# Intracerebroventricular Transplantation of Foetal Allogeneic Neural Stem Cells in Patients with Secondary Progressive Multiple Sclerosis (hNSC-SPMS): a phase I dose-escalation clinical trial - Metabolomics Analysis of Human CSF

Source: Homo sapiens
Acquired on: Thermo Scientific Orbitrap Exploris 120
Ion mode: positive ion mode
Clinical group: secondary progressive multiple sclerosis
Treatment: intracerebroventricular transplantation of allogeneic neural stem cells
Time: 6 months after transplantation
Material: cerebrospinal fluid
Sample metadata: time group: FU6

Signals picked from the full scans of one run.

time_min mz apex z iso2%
0.91 295.974 9.4e4 - -
0.91 305.967 7.8e4 - -
0.91 334.966 7.3e4 - -
0.91 333.982 6.2e4 - -
0.91 272.008 5.9e4 - -
0.91 284.134 5.8e4 - -
0.91 294.960 5.1e4 - -
0.91 148.097 6.3e5 - -
0.91 113.035 5.2e5 - -
0.91 241.155 4.1e5 - -
0.91 313.064 3.4e5 - -
0.91 245.077 3.2e5 - -
0.91 291.976 3.0e5 - -
0.91 219.966 2.9e5 - -
0.91 275.124 2.0e5 - -
0.91 291.082 2.0e5 - -
0.91 291.988 1.9e5 - -
0.91 355.070 1.6e5 - -
0.91 205.029 1.5e5 - -
0.91 297.242 1.4e5 - -
0.91 257.113 1.2e5 - -
0.91 233.113 1.2e5 - -
0.91 476.322 1.1e5 - -
0.91 391.091 1.1e5 - -
0.91 667.177 1.0e5 - -
0.91 133.050 9.8e4 - -
0.91 643.035 9.3e4 - -
0.91 225.060 9.3e4 - -
0.91 256.030 9.1e4 - -
0.91 154.518 8.9e4 - -
0.91 341.269 8.8e4 - -
0.91 303.253 8.6e4 - -
0.91 149.032 7.8e4 - -
0.91 495.932 7.1e4 - -
0.91 131.904 6.9e4 - -
0.91 362.226 5.8e4 - -
0.91 102.092 5.8e4 - -
0.91 88.004 5.6e4 - -
0.91 141.091 5.1e4 - -
0.91 155.107 5.1e4 - -
0.91 462.963 5.1e4 - -
0.91 257.211 4.5e4 - -
0.92 84.045 6.6e5 - -
0.92 74.060 6.1e5 - -
0.92 152.047 2.2e5 - -
0.92 261.145 1.7e5 - -
0.92 451.007 1.2e5 - -
0.92 126.055 1.1e5 - -
0.92 391.111 9.6e4 - -
0.92 99.044 9.1e4 - -
0.92 291.951 8.3e4 - -
0.92 123.044 7.9e4 - -
0.92 237.221 7.7e4 - -
0.92 174.034 7.5e4 - -
0.92 262.998 7.4e4 - -
0.92 87.092 7.0e4 - -
0.92 252.972 6.9e4 - -
0.92 281.922 6.6e4 - -
0.92 107.040 6.5e4 - -
0.92 365.194 6.4e4 - -
0.92 110.522 5.9e4 - -
0.92 88.076 5.5e4 - -
0.92 202.029 4.4e4 - -
0.92 256.235 4.3e4 - -
0.92 503.108 4.1e4 - -
0.92 96.045 6.4e5 - -
0.92 119.086 4.6e5 - -
0.92 127.039 4.3e5 - -
0.92 136.076 2.1e5 - -
0.92 137.988 1.7e5 - -
0.92 201.956 1.3e5 - -
0.92 224.063 1.3e5 - -
0.92 268.104 1.2e5 - -
0.92 120.066 8.9e4 - -
0.92 240.987 8.8e4 - -
0.92 87.044 8.4e4 - -
0.92 86.060 8.3e4 - -
0.92 272.020 8.0e4 - -
0.92 76.039 7.4e4 - -
0.92 330.999 7.1e4 - -
0.92 369.352 6.9e4 - -
0.92 90.008 6.0e4 - -
0.92 284.266 5.7e4 - -
0.92 173.081 5.6e4 - -
0.92 203.102 5.3e4 - -
0.92 669.175 4.9e4 - -
0.92 101.108 4.1e4 - -
0.92 295.227 4.1e4 - -
0.92 138.055 3.9e4 - -
0.93 261.058 3.2e5 1 -
0.93 162.076 2.9e5 - -
0.93 184.058 2.6e5 - -
0.93 171.113 2.6e5 - -
0.93 203.053 1.9e5 - -
0.93 221.045 1.5e5 - -
0.93 341.305 1.1e5 - -
0.93 353.266 1.1e5 - -
0.93 247.998 7.2e4 - -
0.93 668.177 5.8e4 - -
0.93 224.067 5.7e4 - -
0.93 133.515 5.2e4 - -
0.93 202.988 4.7e4 - -
0.93 322.077 4.0e4 - -
0.93 154.047 1.9e5 - -
0.93 114.055 1.7e5 - -
0.93 349.993 5.4e4 - -
0.93 258.980 5.4e4 - -
0.94 332.288 3.3e5 - -
0.94 169.097 9.7e4 - -
0.94 205.051 6.5e4 - -
0.94 140.068 6.3e4 - -
0.94 199.063 1.3e5 - -
0.94 229.032 1.1e5 - -
0.94 213.037 7.1e4 - -
0.94 298.082 6.9e4 - -
0.94 299.079 5.6e4 - -
0.94 162.993 4.3e4 - -
0.94 173.977 4.1e4 - -
0.94 99.014 1.3e5 - -
0.94 148.060 4.9e4 - -
0.95 305.098 2.2e5 1 -
0.95 283.263 2.1e5 - -
0.95 327.080 1.1e5 - -
0.95 191.055 1.0e5 - -
0.95 595.137 6.9e4 - -
0.95 291.070 5.2e4 - -
0.95 269.088 5.0e4 - -
0.95 389.112 1.4e5 - -
0.95 195.088 5.7e4 - -
0.95 265.253 5.5e4 - -
0.95 449.294 4.1e4 - -
0.96 214.004 8.2e4 - -
0.96 155.003 7.4e4 - -
0.96 186.009 4.2e4 - -
0.96 170.982 1.2e5 - -
0.96 142.966 1.0e5 - -
0.96 90.008 8.3e4 - -
0.97 190.988 2.0e5 - -
0.97 126.972 1.4e5 - -
0.98 105.520 3.9e4 - -
0.98 255.232 2.1e5 - -
0.98 99.014 1.3e5 - -
0.98 282.279 6.3e4 - -
0.98 374.098 6.1e4 - -
0.98 71.029 6.0e4 - -
0.98 121.065 3.6e5 - -
0.99 133.099 4.9e4 - -
0.99 164.921 3.9e4 - -
0.99 333.291 3.9e4 - -
1.00 465.127 1.9e5 - -
1.00 299.062 9.5e4 - -
1.00 159.113 8.5e4 - -
1.00 611.169 3.9e4 - -
1.00 448.291 1.6e5 - -
1.00 101.011 4.4e4 - -
1.01 120.081 3.1e5 1 -
1.01 99.014 1.5e5 - -
1.01 90.008 8.8e4 - -
1.01 360.319 8.0e4 - -
1.02 113.528 5.2e4 - -
1.02 276.144 5.1e4 - -
1.02 134.106 5.0e4 - -
1.03 174.957 6.2e4 - -
1.03 466.127 5.3e4 - -
1.03 90.055 1.2e5 - -
1.03 214.988 9.1e4 - -
1.03 112.520 4.1e4 - -
1.04 702.214 3.9e4 - -
1.04 147.003 5.4e4 - -
1.04 154.967 5.3e4 - -
1.04 375.115 4.2e4 - -
1.05 132.066 1.5e5 - -
1.05 197.985 8.1e4 - -
1.05 259.998 6.9e4 - -
1.05 344.215 6.7e4 - -
1.05 221.982 1.5e5 - -
1.05 217.155 4.7e4 - -
1.06 464.130 3.0e5 - -
1.06 203.972 1.5e5 - -
1.06 129.066 1.0e5 - -
1.06 235.206 4.5e4 - -
1.06 283.190 4.0e4 - -
1.06 262.013 9.5e4 - -
1.06 149.019 4.7e4 - -
1.07 244.998 2.7e5 - -
1.07 261.004 5.6e4 - -
1.07 146.081 7.6e4 - -
1.07 257.113 7.2e4 - -
1.07 262.165 5.2e4 - -
1.07 110.522 4.8e4 - -
1.08 218.139 1.4e5 - -
1.08 153.066 2.1e5 - -
1.08 173.078 9.7e4 - -
1.08 160.097 6.4e4 - -
1.08 271.093 6.0e4 - -
1.09 99.014 1.7e5 - -
1.09 168.063 9.8e4 - -
1.09 90.008 9.7e4 - -
1.09 434.141 6.3e4 - -
1.11 99.014 1.6e5 - -
